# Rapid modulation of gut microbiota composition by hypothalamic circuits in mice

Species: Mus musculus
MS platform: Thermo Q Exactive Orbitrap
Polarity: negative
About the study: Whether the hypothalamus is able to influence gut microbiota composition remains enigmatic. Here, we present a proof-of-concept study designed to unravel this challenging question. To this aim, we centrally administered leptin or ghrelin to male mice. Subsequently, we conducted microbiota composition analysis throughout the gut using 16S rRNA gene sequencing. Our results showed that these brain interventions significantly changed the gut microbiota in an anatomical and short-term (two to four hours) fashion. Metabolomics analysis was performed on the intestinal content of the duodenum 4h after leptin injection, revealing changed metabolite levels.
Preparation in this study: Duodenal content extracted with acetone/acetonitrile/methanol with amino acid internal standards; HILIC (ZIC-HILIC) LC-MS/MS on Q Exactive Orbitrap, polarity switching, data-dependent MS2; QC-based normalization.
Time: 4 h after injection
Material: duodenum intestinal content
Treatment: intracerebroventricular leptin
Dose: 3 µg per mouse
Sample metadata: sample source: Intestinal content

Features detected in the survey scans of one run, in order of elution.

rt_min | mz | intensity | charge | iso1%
25.77 | 68.996 | 4.2e5 | - | -
25.77 | 90.981 | 3.7e5 | - | -
25.77 | 168.888 | 2.7e5 | - | -
25.77 | 146.984 | 1.1e5 | - | -
25.77 | 170.885 | 1.1e5 | - | -
25.77 | 195.856 | 1.0e5 | - | -
25.77 | 199.850 | 6.3e4 | - | -
25.77 | 163.930 | 3.8e4 | - | -
25.77 | 184.074 | 3.6e4 | - | -
25.82 | 239.904 | 1.2e5 | - | -
25.82 | 170.945 | 7.1e4 | - | -
25.82 | 140.037 | 6.4e4 | - | -
25.82 | 179.057 | 5.2e4 | - | -
25.82 | 299.931 | 3.6e4 | - | -
25.82 | 295.228 | 3.1e4 | - | -
25.88 | 122.896 | 2.9e5 | - | -
25.88 | 182.998 | 1.6e5 | - | -
25.88 | 214.892 | 6.5e4 | - | -
25.88 | 156.068 | 5.5e4 | - | -
25.88 | 182.898 | 5.3e4 | - | -
25.88 | 128.879 | 4.7e4 | - | -
25.88 | 266.925 | 4.0e4 | - | -
25.93 | 172.831 | 9.4e4 | - | -
25.93 | 187.853 | 8.1e4 | - | -
25.93 | 214.954 | 5.1e4 | - | -
25.93 | 265.877 | 4.6e4 | - | -
25.93 | 144.993 | 3.4e4 | - | -
25.93 | 255.233 | 2.9e4 | - | -
25.98 | 94.973 | 5.6e4 | - | -
25.98 | 178.978 | 5.0e4 | - | -
25.98 | 238.932 | 5.0e4 | - | -
25.98 | 112.042 | 4.6e4 | - | -
25.98 | 164.958 | 4.4e4 | - | -
25.98 | 242.899 | 4.3e4 | - | -
25.98 | 245.902 | 3.6e4 | - | -
25.98 | 155.047 | 3.3e4 | - | -
26.04 | 68.996 | 4.3e5 | - | -
26.04 | 237.951 | 2.9e4 | - | -
26.09 | 90.986 | 6.8e4 | - | -
26.09 | 248.887 | 5.5e4 | - | -
26.09 | 159.987 | 4.1e4 | - | -
26.09 | 118.932 | 3.9e4 | - | -
26.15 | 92.011 | 8.0e4 | - | -
26.15 | 92.035 | 5.7e4 | - | -
26.15 | 139.874 | 4.1e4 | - | -
26.15 | 141.032 | 3.5e4 | - | -
26.15 | 193.855 | 2.8e4 | - | -
26.20 | 183.849 | 3.6e4 | - | -
26.25 | 91.028 | 2.7e5 | - | -
26.25 | 163.874 | 1.2e5 | - | -
26.25 | 168.837 | 1.1e5 | - | -
26.25 | 136.911 | 6.5e4 | - | -
26.25 | 165.838 | 5.0e4 | - | -
26.25 | 313.931 | 2.9e4 | - | -
26.36 | 90.981 | 3.5e5 | - | -
26.36 | 158.083 | 1.0e5 | - | -
26.36 | 267.848 | 5.1e4 | - | -
26.36 | 188.934 | 4.0e4 | - | -
26.42 | 195.907 | 8.3e4 | - | -
26.42 | 265.851 | 8.0e4 | - | -
26.42 | 183.005 | 5.7e4 | - | -
26.42 | 113.026 | 5.7e4 | - | -
26.42 | 148.981 | 4.2e4 | - | -
26.42 | 292.896 | 4.2e4 | - | -
26.42 | 82.947 | 3.8e4 | - | -
26.42 | 207.838 | 3.6e4 | - | -
26.42 | 244.897 | 3.5e4 | - | -
26.42 | 295.228 | 3.4e4 | - | -
26.42 | 115.016 | 3.2e4 | - | -
26.47 | 185.867 | 7.6e5 | - | -
26.47 | 161.877 | 6.0e5 | - | -
26.47 | 197.890 | 1.8e5 | - | -
26.47 | 146.961 | 8.5e4 | - | -
26.47 | 240.911 | 8.0e4 | - | -
26.47 | 235.926 | 6.5e4 | - | -
26.47 | 199.888 | 6.2e4 | - | -
26.47 | 142.983 | 5.7e4 | - | -
26.47 | 266.925 | 5.4e4 | - | -
26.47 | 219.015 | 4.1e4 | - | -
26.47 | 270.935 | 4.0e4 | - | -
26.52 | 91.027 | 3.7e5 | - | -
26.52 | 194.104 | 7.1e4 | - | -
26.52 | 178.921 | 5.2e4 | - | -
26.52 | 149.999 | 4.3e4 | - | -
26.52 | 134.019 | 4.2e4 | - | -
26.52 | 176.040 | 3.8e4 | - | -
26.52 | 115.041 | 3.8e4 | - | -
26.52 | 145.863 | 3.8e4 | - | -
26.52 | 125.026 | 3.4e4 | - | -
26.52 | 201.907 | 3.3e4 | - | -
26.52 | 74.025 | 3.0e4 | - | -
26.52 | 278.857 | 2.9e4 | - | -
26.52 | 190.856 | 2.7e4 | - | -
26.58 | 68.996 | 5.7e5 | - | -
26.58 | 180.901 | 1.6e5 | - | -
26.58 | 172.869 | 1.0e5 | - | -
26.58 | 219.846 | 9.6e4 | - | -
26.58 | 313.099 | 6.1e4 | - | -
26.58 | 220.874 | 5.7e4 | - | -
26.58 | 450.286 | 4.8e4 | - | -
